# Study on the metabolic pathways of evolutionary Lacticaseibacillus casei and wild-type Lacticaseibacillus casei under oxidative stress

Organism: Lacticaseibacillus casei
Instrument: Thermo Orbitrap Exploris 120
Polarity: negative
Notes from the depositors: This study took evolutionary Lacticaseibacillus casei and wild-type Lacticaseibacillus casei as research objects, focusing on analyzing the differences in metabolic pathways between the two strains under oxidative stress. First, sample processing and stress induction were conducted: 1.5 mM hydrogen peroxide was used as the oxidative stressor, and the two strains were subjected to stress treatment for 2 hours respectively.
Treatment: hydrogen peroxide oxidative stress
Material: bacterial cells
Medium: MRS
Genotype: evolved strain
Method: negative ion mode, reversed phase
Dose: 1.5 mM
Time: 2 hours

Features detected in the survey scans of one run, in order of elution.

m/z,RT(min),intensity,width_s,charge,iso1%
466.1941,2.81,7.4e5,3,1,31
272.1616,2.81,7.3e5,2,1,19
379.1724,2.81,7.0e5,3,1,23
89.0261,2.81,6.0e5,1,-,-
749.3593,2.82,2.2e6,2,1,41
669.2849,2.82,9.7e5,3,1,31
469.2417,2.82,8.9e5,2,1,25
373.1728,2.82,8.4e5,3,1,19
435.2361,2.82,6.9e5,2,1,21
372.1886,2.82,4.8e5,5,-,-
698.7917,2.82,4.3e5,3,1,36
302.1722,2.82,6.6e5,2,1,15
741.3904,2.82,6.3e5,2,1,34
623.2433,2.82,4.2e5,4,1,23
886.3457,2.82,1.3e6,2,2,80
414.1993,2.82,1.1e6,4,1,19
235.1088,2.82,5.2e5,2,-,-
777.4017,2.83,1.7e6,2,1,43
393.1545,2.83,7.3e5,6,1,19
346.1619,2.83,6.8e5,5,1,15
291.0987,2.83,4.9e5,3,-,-
318.1671,2.83,4.5e5,3,-,-
877.4071,2.83,4.4e5,2,1,43
632.2725,2.84,9.6e5,3,-,-
667.2693,2.84,8.0e5,3,1,34
217.1194,2.84,6.4e5,2,-,-
855.3486,2.84,5.5e5,2,1,57
503.2362,2.84,5.4e5,3,1,20
304.1515,2.84,4.8e5,3,-,-
332.1464,2.84,4.4e5,2,-,-
472.2053,2.84,4.2e5,2,-,-
345.1778,2.84,2.6e6,2,1,17
221.0932,2.84,2.6e6,2,1,13
642.3220,2.84,1.1e6,2,1,31
349.1513,2.84,6.3e5,2,1,19
777.3049,2.84,6.0e5,2,2,77
812.3057,2.84,4.5e5,2,1,36
279.1351,2.85,1.4e6,2,1,15
430.1942,2.85,1.1e6,2,1,18
486.1621,2.85,1.1e6,2,2,54
964.4505,2.85,6.8e5,2,1,55
765.3063,2.85,5.8e5,2,1,40
646.7618,2.85,4.8e5,3,2,90
472.2405,2.85,4.2e5,2,-,-
618.2632,2.85,2.9e6,2,1,31
973.3313,2.85,1.6e6,2,1,46
435.1882,2.85,1.4e6,2,1,23
978.4277,2.85,1.1e6,2,1,49
602.2798,2.85,1.0e6,2,1,24
297.0858,2.85,7.0e5,2,-,-
658.2883,2.85,4.7e5,2,1,38
699.3437,2.86,3.5e6,2,1,35
244.1303,2.86,2.5e6,2,1,13
697.3155,2.86,9.7e5,2,1,41
542.2584,2.86,4.7e5,3,-,-
797.8243,2.86,2.1e6,3,2,84
771.3040,2.86,1.7e6,3,2,85
651.3586,2.86,6.1e5,2,1,35
679.3059,2.86,5.6e5,7,1,40
188.0565,2.86,5.3e5,4,-,-
378.1783,2.86,4.6e5,2,-,-
667.3059,2.87,3.0e6,3,1,38
550.1914,2.87,2.1e6,2,2,52
784.3487,2.87,1.1e6,2,1,41
461.1890,2.87,8.2e5,3,1,25
519.2312,2.87,5.9e5,6,-,-
499.2523,2.87,3.5e6,2,1,24
880.3812,2.87,2.0e6,2,1,49
398.2044,2.87,1.8e6,3,1,19
937.4021,2.87,9.1e5,4,-,-
359.1572,2.87,7.8e5,3,1,17
385.2091,2.87,7.1e5,2,-,-
801.3646,2.87,4.8e5,2,1,34
354.0828,2.87,4.2e5,2,-,-
795.3651,2.88,2.4e6,3,1,41
640.2943,2.88,1.6e6,2,1,32
834.3870,2.88,1.1e6,2,1,39
342.1305,2.88,1.0e6,3,1,16
502.2157,2.88,6.5e5,2,1,24
777.3648,2.88,5.7e5,2,1,35
245.1143,2.88,3.4e6,2,1,11
696.7693,2.88,1.0e6,3,2,80
734.7978,2.88,5.3e5,2,2,62
511.2160,2.89,1.9e6,2,1,23
355.1986,2.89,1.0e6,2,1,21
640.1933,2.89,3.4e6,2,2,57
227.1037,2.89,1.5e6,3,1,14
625.2601,2.89,8.4e5,2,1,23
639.3112,2.89,6.1e5,2,-,-
358.1982,2.90,3.0e6,2,1,16
440.2269,2.90,1.2e6,2,1,19
284.1616,2.90,7.1e5,10,-,-
559.2369,2.90,6.8e5,2,1,18
688.2987,2.90,6.3e5,2,2,86
927.4564,2.90,4.9e5,2,1,46
610.2844,2.90,3.2e6,5,-,-
315.1674,2.90,1.2e6,4,1,13
435.2003,2.90,1.0e6,2,1,24
751.2914,2.90,5.5e5,2,1,29
890.4500,2.90,1.2e6,2,1,43
532.2260,2.90,1.0e6,2,1,27
484.2412,2.90,7.3e5,2,-,-
538.2633,2.90,5.4e5,2,-,-
159.0775,2.90,4.4e5,3,-,-
456.2101,2.91,3.6e6,2,1,19
259.1300,2.91,3.1e6,2,1,12
201.0881,2.91,1.6e6,2,1,12
430.1942,2.91,1.4e6,2,1,20
637.2953,2.91,1.0e6,3,1,26
286.1772,2.91,6.0e5,2,-,-
116.0717,2.91,5.1e5,3,-,-
648.2665,2.91,4.7e5,2,1,43
302.1358,2.91,1.7e6,2,1,17
365.1595,2.91,1.3e6,2,1,12
881.3648,2.91,1.2e6,3,1,45
582.2892,2.91,1.1e6,2,1,33
457.2307,2.91,9.6e5,2,1,22
941.4343,2.91,7.2e5,4,1,44
584.2558,2.91,7.1e5,2,2,73
115.0401,2.91,6.2e5,91,-,-
767.3340,2.91,5.9e5,3,-,-
369.2142,2.92,3.0e6,2,1,18
485.2366,2.92,2.9e6,2,1,25
582.3251,2.92,1.7e6,3,1,31
513.2317,2.92,8.4e5,3,1,23
359.1571,2.92,7.8e5,3,-,-
854.3687,2.92,5.1e5,4,-,-
722.3958,2.92,2.0e6,2,1,42
568.2741,2.92,1.4e6,2,1,27
341.1465,2.92,1.4e6,2,1,13
341.1828,2.92,1.4e6,3,1,14
580.2743,2.92,1.3e6,2,1,29
445.1938,2.92,7.9e5,3,-,-
491.2362,2.92,5.3e5,2,-,-
274.1409,2.93,2.4e6,2,1,14
909.3779,2.93,1.2e6,2,1,53
374.1568,2.93,9.7e5,2,1,19
386.2044,2.93,9.0e5,2,1,19
728.3416,2.93,5.2e5,2,2,93
695.3002,2.93,1.2e6,3,-,-
389.0725,2.93,1.0e6,2,1,20
976.4391,2.93,6.0e5,3,2,84
657.2852,2.94,8.6e5,2,1,32
344.1826,2.94,8.2e5,2,-,-
752.3223,2.94,2.1e6,2,1,40
217.1194,2.94,2.1e6,2,1,11
570.2532,2.94,1.2e6,2,1,29
357.2506,2.94,8.4e5,2,1,18
538.2273,2.94,7.3e5,2,1,21
318.1671,2.94,4.6e5,3,-,-
825.3301,2.94,4.5e5,2,2,74
332.1463,2.95,1.9e6,2,1,14
330.1673,2.95,1.2e6,2,-,-
611.2875,2.95,1.1e6,5,-,-
853.3701,2.95,1.0e6,3,-,-
493.2420,2.95,8.9e5,2,1,24
455.2260,2.95,6.8e5,2,-,-
502.2335,2.95,6.1e5,2,1,30
320.1018,2.95,5.1e5,2,-,-
310.1773,2.95,4.7e5,2,-,-
330.2034,2.95,1.1e6,2,1,14
371.1935,2.95,9.9e5,3,-,-
710.3117,2.95,8.1e5,3,1,40
326.1357,2.95,5.5e5,2,-,-
527.2470,2.95,4.6e5,3,1,28
424.1836,2.96,1.5e6,2,1,20
497.2728,2.96,1.4e6,2,1,22
688.3526,2.96,1.1e6,2,1,35
281.0812,2.96,7.1e5,2,-,-
586.2479,2.96,6.8e5,2,-,-
610.3312,2.96,5.9e5,2,1,29
624.2638,2.96,5.4e5,3,-,-
417.1990,2.96,5.0e5,7,-,-
544.2261,2.96,4.8e5,2,-,-
469.2061,2.96,4.3e5,2,-,-
517.2266,2.96,2.3e6,1,-,-
662.1880,2.96,8.8e5,3,2,68
611.2323,2.96,6.7e5,2,1,35
767.8409,2.96,6.6e5,3,2,83
470.2259,2.97,4.5e5,2,-,-
304.1304,2.97,4.4e5,2,-,-
712.3275,2.97,2.8e6,2,1,37
508.1688,2.97,2.0e6,2,-,-
416.1310,2.97,1.6e6,10,-,-
365.1465,2.97,1.2e6,3,1,16
600.2095,2.97,6.9e5,2,2,44
378.1791,2.97,5.7e5,2,-,-
651.3475,2.97,5.0e5,1,1,35
383.2053,2.97,5.0e5,1,-,-
349.0804,2.97,2.3e6,2,1,12
300.1566,2.97,1.4e6,2,-,-
624.2999,2.97,1.3e6,4,1,45
398.2044,2.97,1.0e6,2,1,21
754.3200,2.97,7.4e5,2,2,88
759.8280,2.97,7.2e5,2,2,89
578.6887,2.98,2.0e6,2,2,45
373.1728,2.98,1.9e6,3,1,18
576.2346,2.98,9.6e5,3,1,31
765.3546,2.98,1.3e6,2,1,40
833.3824,2.98,8.0e5,2,1,46
